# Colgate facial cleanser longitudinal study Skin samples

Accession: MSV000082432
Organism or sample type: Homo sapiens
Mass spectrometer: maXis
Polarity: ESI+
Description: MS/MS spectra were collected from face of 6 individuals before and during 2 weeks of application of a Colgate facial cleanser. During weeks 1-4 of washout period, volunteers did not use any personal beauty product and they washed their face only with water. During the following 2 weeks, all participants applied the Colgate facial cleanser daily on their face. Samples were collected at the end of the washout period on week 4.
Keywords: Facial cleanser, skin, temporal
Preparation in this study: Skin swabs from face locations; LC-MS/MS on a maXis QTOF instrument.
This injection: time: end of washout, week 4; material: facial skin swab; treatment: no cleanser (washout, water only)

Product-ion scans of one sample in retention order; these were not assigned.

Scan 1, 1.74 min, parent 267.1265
'170.104','12'
'174.104','9'
'221.073','10'
'239.139','9'
'249.111','3'
'249.145','7'
'250.094','6'
'251.116','8'
'265.059','6'
'267.127','100'

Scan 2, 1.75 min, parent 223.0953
'139.074','5'
'151.147','11'
'183.991','12'
'189.044','11'
'204.140','12'
'205.108','4'
'219.053','8'
'223.096','100'

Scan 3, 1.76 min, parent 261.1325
'183.102','18'
'188.068','9'
'189.167','10'
'197.099','10'
'197.115','11'
'218.055','10'
'225.096','7'
'228.102','15'
'245.093','10'
'261.133','100'

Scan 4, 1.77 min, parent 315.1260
'105.035','29'
'149.060','100'
'171.066','13'
'171.146','24'
'177.048','15'
'180.147','22'
'213.030','17'
'235.097','13'
'251.098','19'
'281.113','23'
'291.002','15'
'298.251','18'
'299.083','18'
'313.133','14'

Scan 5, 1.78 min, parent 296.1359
'101.062','19'
'120.078','15'
'121.088','12'
'125.130','14'
'164.094','12'
'166.087','100'
'167.110','17'
'168.996','12'
'214.072','21'
'237.095','12'
'257.007','11'
'277.148','11'
'279.101','11'
'279.131','34'

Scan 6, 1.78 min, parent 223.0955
'107.082','5'
'145.082','16'
'149.023','15'
'194.936','16'
'223.094','100'

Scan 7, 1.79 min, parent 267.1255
'95.089','92'
'111.114','61'
'123.083','54'
'134.044','72'
'136.992','100'
'173.060','57'
'185.112','54'
'207.095','72'
'209.125','58'
'225.117','96'
'228.093','62'
'244.065','85'
'245.971','55'
'249.149','92'

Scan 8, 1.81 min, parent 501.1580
'101.073','15'
'195.077','11'
'196.083','7'
'244.967','7'
'281.143','7'
'297.142','11'
'319.146','9'
'332.092','10'
'337.102','13'
'338.100','7'
'400.005','13'
'440.154','12'
'464.130','7'
'501.162','100'

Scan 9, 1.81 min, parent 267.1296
'84.042','18'
'121.102','15'
'153.096','14'
'156.046','24'
'174.141','20'
'196.058','17'
'203.146','16'
'221.102','13'
'231.207','21'
'244.016','14'
'248.136','13'
'249.143','25'
'265.148','14'
'267.126','100'

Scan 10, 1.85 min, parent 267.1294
'150.158','29'
'208.985','70'
'220.085','51'
'235.075','100'
'237.951','75'
'243.059','83'
'250.153','54'
'254.155','76'
'264.735','27'

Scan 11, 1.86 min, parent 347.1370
'170.051','5'
'183.091','5'
'185.081','100'
'186.087','12'
'187.005','5'
'194.055','6'
'199.176','6'
'210.070','5'
'221.033','5'
'229.145','6'
'245.124','5'
'300.207','5'
'333.147','5'
'347.141','7'

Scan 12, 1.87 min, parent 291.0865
'123.044','72'
'136.082','10'
'139.041','71'
'140.039','17'
'161.062','20'
'165.055','15'
'169.047','22'
'179.079','17'
'188.073','10'
'207.061','10'
'244.154','13'
'251.129','11'
'273.083','13'
'291.089','100'

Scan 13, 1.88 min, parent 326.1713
'111.115','13'
'156.079','22'
'182.097','11'
'185.078','12'
'213.121','9'
'219.154','12'
'221.163','9'
'262.150','15'
'265.033','14'
'282.185','9'
'283.190','9'
'285.285','28'
'303.066','8'
'326.175','100'

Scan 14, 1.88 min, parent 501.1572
'211.147','7'
'233.082','10'
'241.074','10'
'245.085','8'
'298.060','10'
'302.152','9'
'317.086','8'
'322.140','7'
'336.062','7'
'337.106','25'
'338.111','30'
'444.085','8'
'499.155','10'
'501.162','100'

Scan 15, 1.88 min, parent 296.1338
'120.081','22'
'125.096','9'
'130.054','11'
'132.052','10'
'136.076','26'
'166.086','100'
'167.091','25'
'186.095','9'
'232.099','32'
'235.134','9'
'237.115','9'
'275.254','15'
'278.107','28'
'296.131','12'

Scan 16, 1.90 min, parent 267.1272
'163.087','11'
'183.941','5'
'192.038','7'
'193.087','6'
'203.020','9'
'207.118','12'
'209.155','12'
'222.089','7'
'227.034','6'
'239.056','11'
'249.062','8'
'262.996','13'
'265.168','8'
'267.128','100'

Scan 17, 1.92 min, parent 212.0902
'95.088','57'
'109.104','60'
'140.081','49'
'141.058','58'
'149.061','100'
'150.064','25'
'163.073','49'
'167.072','47'
'167.107','49'
'183.061','29'
'193.141','9'
'195.103','73'
'201.025','49'

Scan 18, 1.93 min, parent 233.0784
'99.986','13'
'129.107','13'
'181.026','10'
'221.023','3'
'227.096','14'
'233.081','100'

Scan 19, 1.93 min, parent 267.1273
'93.069','8'
'162.065','4'
'166.086','6'
'180.103','9'
'193.087','6'
'194.093','6'
'205.107','8'
'207.104','5'
'231.136','5'
'245.105','6'
'249.156','10'
'251.235','8'
'265.155','10'
'267.129','100'

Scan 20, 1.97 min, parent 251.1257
'144.095','10'
'154.119','11'
'213.132','10'
'234.110','11'
'235.200','9'
'248.081','5'
'251.128','100'

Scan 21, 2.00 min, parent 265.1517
'105.056','13'
'113.077','9'
'120.082','100'
'136.083','15'
'159.080','11'
'166.081','15'
'188.023','13'
'223.094','18'
'224.104','12'
'231.101','14'
'247.125','12'
'248.208','12'
'249.147','11'
'254.115','9'

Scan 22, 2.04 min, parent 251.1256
'115.958','5'
'145.105','6'
'178.965','8'
'191.108','4'
'197.117','4'
'207.150','8'
'208.109','7'
'212.095','9'
'214.126','5'
'219.104','5'
'234.755','3'
'245.963','7'
'251.127','100'

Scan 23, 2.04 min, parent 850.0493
'198.152','10'
'226.915','7'
'229.932','7'
'236.967','8'
'245.935','7'
'439.114','7'
'524.965','8'
'563.975','10'
'583.978','12'
'635.967','11'
'675.983','27'
'807.999','100'
'809.002','8'
'850.039','67'

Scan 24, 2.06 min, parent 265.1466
'99.046','16'
'121.104','16'
'133.109','15'
'159.115','15'
'175.073','27'
'180.075','15'
'186.098','12'
'189.127','13'
'201.134','13'
'212.110','13'
'229.074','29'
'229.128','20'
'247.131','35'
'265.149','100'

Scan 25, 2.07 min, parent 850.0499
'360.955','5'
'363.106','5'
'371.143','5'
'451.943','6'
'501.153','8'
'501.189','6'
'543.965','6'
'563.516','6'
'655.981','4'
'675.991','10'
'697.984','4'
'808.005','100'
'809.006','13'
'850.047','28'

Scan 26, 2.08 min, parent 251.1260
'120.079','3'
'165.058','5'
'213.957','3'
'217.153','3'
'223.087','5'
'233.185','3'
'235.089','3'
'238.113','2'
'251.127','100'

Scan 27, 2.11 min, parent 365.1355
'143.124','15'
'165.091','12'
'167.071','95'
'181.044','12'
'184.074','12'
'185.066','14'
'187.138','13'
'198.115','13'
'244.078','11'
'248.153','11'
'265.143','12'
'345.216','14'
'363.163','47'
'365.140','100'

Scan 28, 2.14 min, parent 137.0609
'88.024','7'
'119.040','8'
'122.037','15'
'137.059','100'

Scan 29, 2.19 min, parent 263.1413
'109.099','7'
'116.072','47'
'117.076','14'
'121.088','11'
'123.080','7'
'139.070','7'
'163.115','6'
'191.073','9'
'223.091','7'
'227.120','6'
'239.098','8'
'245.108','7'
'247.145','6'
'263.138','100'

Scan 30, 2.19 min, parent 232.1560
'97.105','100'
'110.075','83'
'111.081','83'
'118.048','64'
'132.096','58'
'137.056','73'
'148.989','58'
'153.131','65'
'156.075','73'
'158.063','69'
'167.107','60'
'192.959','79'
'197.114','79'
'214.135','73'

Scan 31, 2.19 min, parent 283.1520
'137.129','17'
'153.132','13'
'161.133','19'
'186.124','13'
'223.133','14'
'225.140','12'
'235.059','12'
'243.225','22'
'253.131','12'
'261.243','12'
'265.074','12'
'265.150','18'
'267.162','19'
'283.148','100'

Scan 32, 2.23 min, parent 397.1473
'123.047','6'
'163.120','6'
'170.054','6'
'187.149','7'
'227.092','6'
'234.089','7'
'280.134','9'
'293.105','6'
'298.153','6'
'316.163','10'
'339.140','9'
'352.183','14'
'395.205','9'
'397.147','100'

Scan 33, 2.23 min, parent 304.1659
'132.078','15'
'137.060','15'
'141.068','17'
'144.077','15'
'171.112','32'
'172.121','16'
'188.078','24'
'205.098','45'
'229.183','17'
'251.127','22'
'251.160','19'
'285.126','14'
'287.160','17'
'304.161','100'

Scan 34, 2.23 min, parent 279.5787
'103.062','77'
'149.027','57'
'178.065','51'
'182.061','50'
'189.013','58'
'219.070','59'
'223.095','87'
'235.063','77'
'235.106','69'
'239.096','51'
'244.131','48'
'246.140','51'
'256.129','63'
'263.094','100'

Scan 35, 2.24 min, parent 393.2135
'113.027','9'
'120.063','8'
'139.057','8'
'167.076','13'
'168.044','7'
'180.088','7'
'213.112','20'
'214.111','10'
'245.192','7'
'259.112','8'
'335.160','7'
'351.058','7'
'391.201','8'
'393.212','100'

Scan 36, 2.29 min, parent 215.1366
'95.088','7'
'126.061','2'
'155.109','23'
'163.079','5'
'164.153','6'
'169.964','4'
'196.067','3'
'198.148','5'
'215.137','100'

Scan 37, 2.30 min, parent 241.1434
'123.080','12'
'131.974','12'
'139.111','10'
'155.113','13'
'156.079','9'
'159.099','11'
'180.099','9'
'196.166','9'
'201.025','13'
'206.129','11'
'207.105','15'
'225.123','11'
'227.025','10'
'241.140','100'

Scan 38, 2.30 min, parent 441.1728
'182.155','25'
'184.065','18'
'191.040','28'
'200.091','21'
'203.082','17'
'215.136','59'
'239.130','18'
'247.094','26'
'251.126','18'
'267.149','19'
'304.095','21'
'421.175','20'
'423.199','29'
'441.175','100'

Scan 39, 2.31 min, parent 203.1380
'109.099','17'
'122.937','12'
'144.110','20'
'177.129','16'
'184.066','17'
'187.101','15'
'203.141','100'

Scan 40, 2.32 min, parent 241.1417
'99.115','7'
'125.101','7'
'176.052','9'
'178.979','7'
'182.992','8'
'183.095','7'
'185.161','6'
'197.122','7'
'198.965','4'
'199.063','9'
'223.101','5'
'241.145','100'

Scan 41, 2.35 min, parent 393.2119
'133.101','6'
'150.129','6'
'151.039','6'
'167.071','9'
'185.076','6'
'207.062','6'
'213.161','12'
'228.013','7'
'237.115','7'
'256.109','6'
'269.011','7'
'317.141','6'
'350.222','6'
'393.209','100'

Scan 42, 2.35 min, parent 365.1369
'135.082','9'
'167.066','13'
'172.093','12'
'205.124','8'
'249.202','10'
'295.892','11'
'319.150','10'
'321.207','9'
'326.016','9'
'346.230','10'
'349.157','11'
'351.142','11'
'363.189','11'
'365.140','100'

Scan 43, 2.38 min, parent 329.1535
'97.067','21'
'136.080','43'
'171.149','26'
'172.133','56'
'184.097','21'
'197.126','35'
'206.080','17'
'207.127','17'
'211.095','18'
'265.054','18'
'293.142','20'
'295.126','25'
'308.226','17'
'329.154','100'

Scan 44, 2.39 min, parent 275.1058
'110.067','11'
'159.096','47'
'165.089','13'
'176.117','12'
'184.072','50'
'202.089','100'
'240.073','13'
'241.148','18'
'256.196','12'
'257.147','12'
'258.076','14'
'259.077','17'
'259.162','15'
'275.103','74'

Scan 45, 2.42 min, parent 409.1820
'116.071','13'
'165.068','6'
'182.080','6'
'203.036','7'
'209.077','9'
'223.093','7'
'253.087','8'
'268.088','6'
'280.172','7'
'349.178','10'
'351.186','10'
'359.243','7'
'407.178','11'
'409.183','100'

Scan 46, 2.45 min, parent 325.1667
'94.068','24'
'156.074','26'
'157.079','25'
'193.066','29'
'219.117','33'
'224.139','25'
'276.135','26'
'288.092','26'
'289.177','23'
'309.211','35'
'311.108','27'
'323.108','37'
'323.151','77'
'325.163','100'

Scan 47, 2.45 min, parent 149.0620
'108.052','8'
'131.090','10'
'149.062','100'

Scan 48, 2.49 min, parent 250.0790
'97.029','52'
'109.064','69'
'166.062','45'
'168.965','42'
'177.019','61'
'182.996','100'
'187.070','65'
'193.081','45'
'207.018','70'
'215.112','61'
'216.089','61'
'222.132','76'
'245.100','68'
'250.078','50'

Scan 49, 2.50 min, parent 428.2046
'97.103','8'
'125.095','7'
'138.086','8'
'144.066','6'
'159.087','8'
'184.073','100'
'189.134','6'
'252.092','7'
'265.145','16'
'269.139','11'
'276.171','6'
'303.194','6'
'408.825','6'
'428.205','54'

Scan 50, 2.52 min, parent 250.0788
'107.049','100'
'110.977','46'
'128.987','43'
'133.066','44'
'145.064','40'
'149.060','44'
'203.081','49'
'207.014','48'
'211.151','47'
'215.121','64'
'231.137','67'
'232.121','34'
'237.033','81'
'239.020','38'

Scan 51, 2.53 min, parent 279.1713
'86.097','58'
'107.054','27'
'109.102','24'
'139.052','30'
'155.105','20'
'158.098','19'
'165.839','22'
'166.088','100'
'236.129','22'
'237.155','19'
'242.083','23'
'244.160','30'
'253.139','23'
'263.128','23'

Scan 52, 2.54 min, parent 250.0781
'107.048','67'
'108.049','37'
'126.977','62'
'159.085','95'
'173.063','100'
'184.053','41'
'187.041','37'
'201.007','54'
'201.089','54'
'205.047','35'
'207.106','47'
'219.022','89'
'237.033','49'
'241.078','36'

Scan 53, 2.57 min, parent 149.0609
'93.075','13'
'103.049','10'
'105.035','33'
'107.049','28'
'121.062','8'
'149.061','100'

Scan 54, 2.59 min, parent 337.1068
'123.082','6'
'135.086','4'
'137.059','5'
'159.098','5'
'201.135','6'
'241.073','5'
'247.133','6'
'248.172','5'
'258.157','4'
'289.154','4'
'320.161','6'
'329.027','4'
'335.206','6'
'337.107','100'

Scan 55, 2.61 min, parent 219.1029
'115.041','9'
'115.089','10'
'120.080','8'
'141.069','10'
'165.093','10'
'169.066','10'
'171.077','10'
'174.075','15'
'183.108','7'
'184.104','9'
'191.106','17'
'192.089','11'
'201.088','13'
'219.099','100'

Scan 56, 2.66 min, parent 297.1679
'109.033','7'
'124.050','6'
'127.034','7'
'194.080','8'
'209.117','6'
'211.077','18'
'225.099','6'
'237.101','6'
'239.233','12'
'257.244','16'
'279.141','39'
'295.132','9'
'295.161','8'
'297.168','100'

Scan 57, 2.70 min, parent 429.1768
'173.096','6'
'179.054','15'
'181.085','5'
'189.092','5'
'201.095','9'
'219.103','9'
'220.107','5'
'221.120','5'
'233.118','49'
'234.124','6'
'249.118','8'
'251.129','100'
'252.133','13'
'267.155','7'

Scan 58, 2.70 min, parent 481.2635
'119.093','30'
'163.041','37'
'219.104','46'
'239.129','27'
'247.097','32'
'249.105','43'
'258.135','27'
'265.141','43'
'267.158','100'
'281.145','36'
'285.076','35'
'426.207','28'
'479.257','73'
'481.268','98'

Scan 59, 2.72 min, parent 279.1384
'161.080','23'
'191.076','14'
'191.149','13'
'201.054','9'
'211.069','29'
'221.038','10'
'223.072','12'
'233.087','12'
'237.095','38'
'243.153','17'
'261.096','12'
'263.140','11'
'277.108','13'
'279.142','100'

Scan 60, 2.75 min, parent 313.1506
'120.085','39'
'127.079','16'
'148.084','16'
'149.059','28'
'151.039','56'
'184.076','15'
'211.078','15'
'211.124','21'
'225.089','25'
'230.128','16'
'253.134','16'
'277.124','68'
'297.140','30'
'311.162','100'

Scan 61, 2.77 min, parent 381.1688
'129.054','6'
'132.108','6'
'207.067','11'
'208.070','7'
'211.080','7'
'233.116','19'
'267.128','7'
'281.143','6'
'287.202','8'
'289.113','7'
'345.145','49'
'363.153','24'
'364.160','9'
'381.167','100'

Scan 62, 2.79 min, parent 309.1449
'94.068','4'
'174.096','4'
'195.102','4'
'202.053','5'
'206.095','4'
'209.089','4'
'211.171','3'
'235.035','4'
'272.166','7'
'273.156','4'
'293.206','4'
'307.109','5'
'307.157','15'
'309.145','100'

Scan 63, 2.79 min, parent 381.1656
'144.106','5'
'177.057','4'
'207.071','7'
'207.143','4'
'249.116','7'
'296.132','5'
'313.074','6'
'327.137','9'
'333.167','5'
'345.151','8'
'346.164','7'
'363.161','29'
'379.177','8'
'381.167','100'

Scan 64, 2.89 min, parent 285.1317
'137.096','7'
'145.054','6'
'171.141','8'
'173.130','5'
'181.052','11'
'185.098','5'
'222.064','6'
'227.127','6'
'243.233','16'
'251.126','7'
'258.214','7'
'265.152','10'
'283.154','11'
'285.132','100'

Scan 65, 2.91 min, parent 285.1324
'110.106','10'
'125.068','9'
'141.090','11'
'183.099','10'
'187.155','11'
'207.111','14'
'212.095','11'
'243.231','14'
'262.240','11'
'265.140','23'
'267.201','13'
'270.152','16'
'283.150','45'
'285.131','100'

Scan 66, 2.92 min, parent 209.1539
'85.065','17'
'109.106','20'
'119.090','16'
'123.075','22'
'125.058','16'
'133.101','17'
'135.109','17'
'139.109','13'
'151.113','47'
'163.138','23'
'167.145','18'
'189.103','25'
'191.142','37'
'209.157','100'

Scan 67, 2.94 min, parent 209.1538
'95.048','23'
'99.043','14'
'105.036','21'
'107.046','14'
'123.083','19'
'128.114','17'
'151.114','17'
'162.065','18'
'167.152','19'
'168.149','13'
'173.129','14'
'177.049','19'
'191.139','39'
'209.155','100'

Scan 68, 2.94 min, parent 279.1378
'95.080','41'
'120.079','52'
'133.065','34'
'147.083','36'
'163.069','39'
'173.056','48'
'180.089','43'
'223.008','39'
'233.140','47'
'235.202','33'
'239.136','35'
'266.080','35'
'277.204','33'
'279.138','100'

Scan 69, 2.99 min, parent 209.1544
'99.049','16'
'121.068','16'
'127.076','22'
'137.099','33'
'149.060','30'
'151.113','62'
'167.147','18'
'177.058','46'
'178.065','27'
'191.107','16'
'191.146','100'
'203.061','23'
'203.091','15'
'209.156','83'

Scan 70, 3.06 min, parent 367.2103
'97.067','6'
'109.105','6'
'128.051','7'
'137.059','6'
'191.018','6'
'236.144','24'
'255.136','9'
'263.113','9'
'265.112','6'
'350.207','6'
'365.130','13'
'365.151','15'
'365.196','26'
'367.212','100'

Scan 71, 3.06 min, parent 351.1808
'89.057','11'
'155.115','9'
'167.071','17'
'183.066','9'
'209.127','9'
'219.115','10'
'221.079','9'
'233.103','9'
'236.141','16'
'349.110','17'
'349.163','15'
'349.198','12'
'349.271','9'
'351.185','100'

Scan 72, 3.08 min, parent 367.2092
'129.100','4'
'147.039','4'
'189.087','4'
'209.096','4'
'211.063','5'
'227.170','5'
'267.162','6'
'291.163','5'
'307.152','6'
'323.115','5'
'349.194','4'
'365.134','20'
'365.192','23'
'367.209','100'

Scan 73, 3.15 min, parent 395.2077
'133.065','21'
'162.061','27'
'179.110','24'
'181.054','25'
'185.162','17'
'201.132','23'
'237.153','18'
'248.083','20'
'337.177','20'
'357.177','20'
'365.192','18'
'377.161','18'
'379.220','18'
'395.210','100'

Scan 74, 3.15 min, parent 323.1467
'99.027','24'
'181.055','30'
'182.049','20'
'196.086','25'
'238.109','19'
'283.264','21'
'299.076','20'
'300.091','25'
'305.171','20'
'305.219','24'
'306.177','21'
'321.170','56'
'321.204','21'
'323.142','100'

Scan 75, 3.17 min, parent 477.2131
'107.050','53'
'117.064','59'
'212.084','62'
'275.087','64'
'277.086','54'
'292.106','62'
'298.146','58'
'303.139','57'
'314.695','61'
'331.154','96'
'332.164','65'
'423.290','60'
'475.190','67'
'475.231','100'

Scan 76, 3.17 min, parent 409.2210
'101.064','13'
'123.043','7'
'191.071','7'
'207.044','10'
'225.110','11'
'247.146','7'
'251.124','11'
'307.139','10'
'332.108','8'
'363.253','7'
'373.042','7'
'393.232','7'
'407.218','20'
'409.224','100'

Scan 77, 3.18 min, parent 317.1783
'149.061','100'
'162.065','31'
'171.115','24'
'182.155','23'
'195.083','28'
'219.020','23'
'225.059','20'
'240.086','34'
'241.167','20'
'279.189','36'
'283.110','39'
'285.082','23'
'287.100','21'
'315.208','24'

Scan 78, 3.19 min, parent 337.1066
'123.041','6'
'147.097','6'
'166.088','6'
'173.093','7'
'181.054','10'
'211.134','6'
'275.110','9'
'277.138','8'
'277.179','6'
'289.133','5'
'292.209','6'
'320.201','6'
'335.186','39'
'337.108','100'

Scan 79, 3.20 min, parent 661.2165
'163.076','9'
'177.059','20'
'178.058','25'
'180.079','8'
'181.051','100'
'182.055','10'
'199.061','9'
'209.081','9'
'241.092','9'
'271.098','8'
'301.106','13'
'319.116','26'
'320.125','13'
'343.105','27'

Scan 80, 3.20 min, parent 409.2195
'194.117','8'
'200.145','10'
'233.148','10'
'261.109','9'
'295.144','9'
'301.149','9'
'309.154','9'
'343.083','9'
'349.200','12'
'351.169','19'
'365.046','12'
'393.183','13'
'407.201','54'
'409.215','100'

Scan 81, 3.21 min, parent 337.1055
'118.090','4'
'163.117','4'
'203.073','4'
'223.043','6'
'233.085','4'
'262.145','4'
'264.176','4'
'265.161','4'
'314.057','4'
'319.147','4'
'319.198','6'
'335.184','52'
'335.226','8'
'337.106','100'

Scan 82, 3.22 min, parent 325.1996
'165.097','12'
'169.037','18'
'181.053','58'
'182.055','15'
'199.061','20'
'224.172','12'
'249.186','13'
'259.143','13'
'279.098','12'
'285.281','17'
'309.131','14'
'323.159','23'
'323.195','29'
'325.200','100'

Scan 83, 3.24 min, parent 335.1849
'145.090','19'
'146.093','9'
'155.083','9'
'165.060','9'
'179.048','10'
'209.158','8'
'246.133','9'
'251.131','11'
'262.188','8'
'289.146','8'
'293.219','8'
'301.181','9'
'333.163','19'
'335.185','100'

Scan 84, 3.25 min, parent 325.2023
'109.067','11'
'109.102','10'
'133.065','18'
'137.060','15'
'153.055','11'
'163.078','21'
'175.073','11'
'181.051','100'
'237.029','15'
'271.173','12'
'289.187','14'
'307.151','23'
'323.180','23'
'325.201','97'

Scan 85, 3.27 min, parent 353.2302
'99.043','8'
'125.005','8'
'143.086','8'
'147.076','8'
'150.073','7'
'184.078','10'
'191.142','8'
'224.125','9'
'237.115','7'
'254.148','7'
'271.172','8'
'277.146','7'
'351.174','37'
'353.227','100'

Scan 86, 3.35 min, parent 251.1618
'107.088','8'
'117.087','3'
'133.100','3'
'135.077','3'
'149.094','2'
'178.170','5'
'191.104','2'
'195.123','2'
'204.101','4'
'211.098','5'
'215.123','2'
'217.199','2'
'229.110','3'
'251.161','100'

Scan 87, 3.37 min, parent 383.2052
'107.090','22'
'113.059','19'
'121.035','18'
'137.090','18'
'179.067','20'
'184.074','62'
'199.092','19'
'263.115','20'
'293.177','22'
'299.152','20'
'337.202','26'
'381.190','40'
'381.229','100'
'383.203','47'

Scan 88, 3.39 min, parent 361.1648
'163.079','55'
'167.074','72'
'175.087','32'
'181.091','53'
'189.089','36'
'195.016','31'
'225.016','33'
'240.135','32'
'315.124','50'
'317.133','39'
'327.222','35'
'331.154','36'
'342.269','33'
'361.169','100'

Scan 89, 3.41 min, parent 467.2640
'156.080','7'
'177.118','10'
'185.080','17'
'203.138','7'
'211.084','9'
'225.114','7'
'276.094','8'
'283.135','9'
'311.087','12'
'349.164','10'
'413.227','9'
'449.249','13'
'465.251','28'
'467.265','100'

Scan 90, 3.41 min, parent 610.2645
'225.081','14'
'247.134','28'
'249.142','14'
'265.075','15'
'275.133','21'
'293.138','63'
'303.089','22'
'337.134','19'
'351.221','17'
'445.188','100'
'446.189','15'
'460.203','17'
'492.176','14'
'591.299','16'

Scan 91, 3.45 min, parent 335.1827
'91.058','12'
'155.103','12'
'167.068','18'
'176.071','19'
'180.088','12'
'195.080','11'
'223.088','15'
'227.102','20'
'277.179','12'
'281.150','12'
'299.102','14'
'300.160','11'
'333.167','16'
'335.185','100'
